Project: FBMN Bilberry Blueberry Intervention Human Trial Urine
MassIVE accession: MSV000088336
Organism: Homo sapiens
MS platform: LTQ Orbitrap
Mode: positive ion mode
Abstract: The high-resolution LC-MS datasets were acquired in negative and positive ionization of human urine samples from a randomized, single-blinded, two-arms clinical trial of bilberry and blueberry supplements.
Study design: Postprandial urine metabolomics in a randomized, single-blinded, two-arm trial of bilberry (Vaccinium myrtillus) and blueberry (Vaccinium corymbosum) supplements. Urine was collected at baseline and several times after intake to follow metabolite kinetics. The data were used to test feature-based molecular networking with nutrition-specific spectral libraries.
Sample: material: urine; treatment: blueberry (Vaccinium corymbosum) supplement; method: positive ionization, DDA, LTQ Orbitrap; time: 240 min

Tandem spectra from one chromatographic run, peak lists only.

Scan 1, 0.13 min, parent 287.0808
177.0670	100
69.0193	12
91.8853	9
69.0384	8
69.0248	7
69.0032	7
69.0010	6
69.0535	6
69.0130	5
91.9146	5
69.0789	4
191.8544	4
143.0276	4
91.8625	4
68.9880	4

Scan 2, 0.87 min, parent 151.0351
112.0058	100
130.0165	20
68.9810	9
68.9902	8
69.0138	7
69.0084	6
68.9652	5
143.0204	5
91.8835	5
91.9551	4
91.8753	4

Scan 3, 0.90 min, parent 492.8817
424.8939	100
341.4127	20
356.9071	18
288.9186	12
467.1293	11
143.0230	8
262.7604	6
191.7817	6
343.1943	6
191.8085	5
191.8590	5
156.9686	4
474.9086	4
353.1770	4

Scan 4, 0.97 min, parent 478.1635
365.1049	100
341.4066	22
467.1264	15
143.0242	8
343.1978	7
191.8425	7
262.7610	6
191.7956	5
474.8822	5
170.9604	4

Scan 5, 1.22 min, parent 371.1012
355.0693	100
341.4069	38
343.2106	14
91.8684	14
262.7689	13
91.9163	11
91.8591	11
143.0313	11
191.8152	10
91.9426	9
316.8523	8
348.9027	8
156.9771	8
307.6733	7
91.9673	7
91.8899	7
316.8258	7
91.8784	6
91.8937	6
168.1732	6
91.9239	6
316.6652	6

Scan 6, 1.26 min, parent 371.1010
355.0691	100
341.4127	38
91.8706	16
143.0317	14
343.1873	12
91.9430	11
262.7568	11
91.8598	11
91.9172	11
91.8816	10
91.8893	10
307.6752	10
316.7518	9
191.8151	8
91.9064	8
91.9254	7
156.9786	7
316.8975	7
91.9501	7
348.8981	6
316.7051	6
191.8772	6

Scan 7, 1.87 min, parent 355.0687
285.0089	100
266.9983	43
143.0322	19
343.1941	16
262.7612	16
268.9787	14
91.8903	13
91.8593	12
91.9160	12
91.9416	10
156.9766	9
316.6767	9
341.3456	8
307.6771	8
168.1646	8
91.9270	8
91.9519	8
316.8081	7
101.1275	7
91.9719	7
348.9050	7

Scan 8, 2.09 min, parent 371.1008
355.0685	100
91.8903	16
343.2115	16
91.9161	12
262.7706	11
143.0281	11
91.9416	10
91.9028	9
91.8645	9
307.6691	9
348.9089	9
341.3694	8
91.8727	8
170.9656	8
94.9603	7
238.1078	7
91.9921	6
316.6868	6
213.1790	6
267.1316	6
230.7723	6
316.8610	6

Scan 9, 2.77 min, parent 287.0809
177.0671	100
68.9311	10
68.9391	9
68.9590	9
68.9493	8
68.9135	7
68.9238	7
68.9975	7
143.0311	7
68.9721	6
91.8694	6
68.9433	6
68.9208	6
262.7723	6
68.9770	6
69.0087	5
69.0309	5
128.1678	5
69.0147	5
68.9817	5
91.8606	5
68.9086	5

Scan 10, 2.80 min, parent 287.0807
177.0669	100
68.9333	12
68.9431	8
68.9796	8
191.7740	8
68.9173	7
68.9677	7
68.9960	7
143.0385	6
68.9861	6
262.7660	5
128.1714	5
91.8654	5
91.8799	5
68.9462	5
68.9496	5
69.0118	5
68.9212	5
68.9572	5
69.0052	4

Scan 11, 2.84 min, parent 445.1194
429.0880	100
341.4062	43
191.7681	18
341.0175	15
143.0339	14
343.2209	14
262.7783	12
128.1720	11
348.8982	8
359.0243	7
128.1355	6
347.4207	6
422.9877	5
343.9742	5
300.0161	5
168.1788	5
281.1299	5
148.8795	5
137.8300	5
231.2309	5

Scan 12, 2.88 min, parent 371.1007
355.0695	100
128.1727	14
343.2234	13
91.8630	12
143.0337	11
262.7817	11
91.8887	10
91.8687	10
91.8944	10
128.1599	10
191.7677	9
307.6841	8
91.8763	7
348.9045	7
91.9201	7
191.7904	7
156.9820	7
262.7204	7
316.6901	6
341.3197	6
91.9143	6
101.9212	6
